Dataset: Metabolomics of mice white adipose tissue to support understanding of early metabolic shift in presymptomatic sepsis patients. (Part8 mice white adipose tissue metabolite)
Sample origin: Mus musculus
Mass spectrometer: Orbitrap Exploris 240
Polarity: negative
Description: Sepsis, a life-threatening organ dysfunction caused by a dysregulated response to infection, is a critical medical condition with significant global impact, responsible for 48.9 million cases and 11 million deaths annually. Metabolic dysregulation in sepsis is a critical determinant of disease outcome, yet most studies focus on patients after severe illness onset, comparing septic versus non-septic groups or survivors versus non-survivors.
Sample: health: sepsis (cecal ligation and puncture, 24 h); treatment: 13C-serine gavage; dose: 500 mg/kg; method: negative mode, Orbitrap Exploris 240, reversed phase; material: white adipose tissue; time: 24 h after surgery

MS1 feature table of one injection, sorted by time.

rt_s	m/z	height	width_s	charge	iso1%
418	476.273	6.3e4	3	-	-
418	492.197	6.0e4	3	-	-
419	364.188	2.0e5	3	-	-
419	391.199	1.4e5	3	-	-
419	513.305	1.3e5	3	-	-
419	471.204	1.0e5	8	1	22
419	393.189	5.6e4	9	-	-
419	498.221	5.0e4	6	-	-
420	245.097	2.9e5	4	1	10
420	435.225	2.5e5	3	1	22
420	280.952	1.2e5	3	-	-
420	456.233	3.6e5	4	1	20
420	676.317	2.7e5	3	1	34
420	127.076	2.1e5	3	-	-
420	394.181	1.4e5	3	1	23
420	318.192	1.3e5	3	-	-
420	378.217	1.3e5	4	1	18
420	405.235	9.7e4	4	-	-
420	597.326	7.9e4	3	-	-
420	196.025	7.6e4	3	-	-
420	172.098	5.1e4	3	-	-
420	448.170	5.1e4	3	-	-
421	350.151	2.4e5	3	-	-
421	358.198	2.2e5	3	1	17
421	397.246	2.0e5	3	1	19
421	199.043	9.2e4	3	-	-
421	103.040	9.0e4	3	-	-
421	500.310	8.6e4	3	-	-
421	429.272	7.8e4	3	-	-
421	457.267	7.8e4	3	-	-
421	529.250	6.7e4	3	-	-
421	536.288	5.9e4	3	-	-
421	415.256	5.8e4	3	-	-
421	163.040	5.4e4	3	-	-
421	111.082	5.2e4	3	-	-
421	738.366	4.9e4	3	-	-
422	644.345	2.8e5	3	1	34
422	244.985	2.8e5	4	-	-
422	180.989	1.4e5	4	-	-
422	137.024	9.7e4	3	-	-
